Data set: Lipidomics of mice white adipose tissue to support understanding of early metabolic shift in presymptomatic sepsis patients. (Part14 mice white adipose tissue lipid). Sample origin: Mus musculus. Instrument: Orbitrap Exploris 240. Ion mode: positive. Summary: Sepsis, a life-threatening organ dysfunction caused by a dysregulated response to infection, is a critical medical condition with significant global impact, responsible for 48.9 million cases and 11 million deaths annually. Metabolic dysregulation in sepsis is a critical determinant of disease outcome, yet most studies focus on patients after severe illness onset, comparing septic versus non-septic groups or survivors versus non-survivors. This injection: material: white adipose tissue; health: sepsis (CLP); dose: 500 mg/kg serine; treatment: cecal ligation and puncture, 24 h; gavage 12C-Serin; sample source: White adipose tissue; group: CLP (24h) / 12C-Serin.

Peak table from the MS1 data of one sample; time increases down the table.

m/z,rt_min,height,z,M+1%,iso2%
218.910,3.07,3.3e5,-,-,-
668.363,3.07,3.2e5,-,-,-
490.145,3.07,3.0e5,-,-,-
660.436,3.07,2.8e5,1,51,-
849.644,3.07,2.7e5,-,-,-
695.441,3.07,2.6e5,-,-,-
736.466,3.07,2.6e5,1,67,78
449.119,3.07,2.5e5,-,-,-
692.386,3.07,2.5e5,-,-,-
481.155,3.07,2.4e5,-,-,-
723.546,3.07,2.4e5,-,-,-
487.231,3.07,2.3e5,-,-,-
694.388,3.07,2.3e5,1,52,-
393.220,3.07,2.2e5,-,-,-
290.947,3.07,2.1e5,-,-,-
617.433,3.07,2.1e5,-,-,-
462.148,3.07,2.1e5,-,-,-
275.912,3.07,2.1e5,-,-,-
494.281,3.07,2.0e5,-,-,-
792.450,3.07,2.0e5,1,57,-
307.950,3.07,1.9e5,-,-,-
657.561,3.07,1.9e5,-,-,-
558.233,3.07,1.9e5,-,-,-
724.549,3.07,1.9e5,-,-,-
457.169,3.07,1.9e5,-,-,-
259.937,3.07,1.8e5,-,-,-
252.896,3.07,1.8e5,-,-,-
1188.830,3.07,1.7e5,1,86,-
234.886,3.07,1.7e5,-,-,-
270.920,3.07,1.7e5,-,-,-
257.940,3.07,1.7e5,-,-,-
778.397,3.08,8.9e5,1,46,13
497.162,3.08,7.4e5,1,20,-
427.185,3.08,6.8e5,1,34,-
707.397,3.08,6.8e5,1,40,-
568.162,3.08,6.3e5,1,26,-
974.580,3.08,5.0e5,1,87,33
492.140,3.08,5.0e5,-,-,-
764.344,3.08,4.8e5,1,66,-
645.426,3.08,4.6e5,1,36,-
988.632,3.08,3.9e5,1,81,-
912.609,3.08,3.8e5,1,66,-
341.200,3.08,3.6e5,-,-,-
435.191,3.08,3.3e5,-,-,-
250.939,3.08,3.3e5,-,-,-
545.381,3.08,2.8e5,-,-,-
357.147,3.08,2.7e5,-,-,-
1184.814,3.08,2.6e5,1,98,-
704.516,3.08,2.3e5,-,-,-
371.163,3.08,2.2e5,-,-,-
551.435,3.08,2.1e5,-,-,-
464.146,3.08,1.9e5,-,-,-
286.927,3.08,1.8e5,-,-,-
357.927,3.08,1.8e5,-,-,-
513.313,3.08,1.8e5,-,-,-
719.352,3.08,1.7e5,-,-,-
917.631,3.08,1.7e5,-,-,-
506.191,3.09,1.7e6,1,25,-
716.426,3.09,9.7e5,1,46,14
702.374,3.09,9.4e5,1,55,18
295.957,3.09,5.1e5,-,-,-
493.140,3.09,4.0e5,1,30,-
790.557,3.09,3.9e5,-,-,-
522.165,3.09,2.5e5,-,-,-
407.196,3.09,2.4e5,-,-,-
718.349,3.09,2.2e5,-,-,-
509.113,3.09,2.1e5,-,-,-
732.400,3.09,1.8e5,-,-,-
582.214,3.09,1.7e5,-,-,-
282.905,3.10,4.2e5,-,-,-
789.546,3.10,2.2e5,-,-,-
421.331,3.11,5.6e5,1,27,-
688.161,3.11,2.2e5,1,68,-
456.368,3.12,1.7e6,1,29,-
477.298,3.12,1.5e6,1,28,-
337.274,3.12,3.8e5,-,-,-
439.342,3.12,2.4e5,-,-,-
843.592,3.12,2.0e5,-,-,-
827.618,3.13,3.3e5,-,-,-
764.158,3.13,3.1e5,-,-,-
319.263,3.13,2.1e5,-,-,-
507.366,3.14,1.9e6,1,35,-
269.247,3.14,1.8e6,1,17,-
523.340,3.14,9.2e5,1,32,-
237.221,3.14,7.8e5,-,-,-
518.386,3.14,4.5e5,-,-,-
219.211,3.14,3.2e5,-,-,-
467.373,3.14,2.6e5,-,-,-
556.442,3.14,1.7e5,-,-,-
284.295,3.16,3.0e5,-,-,-
502.410,3.17,1.4e6,1,27,-
818.567,3.17,1.2e6,1,35,-
853.539,3.17,1.1e6,1,45,31
750.601,3.17,9.0e5,-,-,-
1090.740,3.17,8.7e5,1,59,-
380.209,3.17,7.4e5,-,-,-
768.652,3.17,7.1e5,-,-,-
825.535,3.17,5.5e5,-,-,-
370.368,3.17,3.5e5,-,-,-
1074.768,3.17,3.5e5,1,70,-
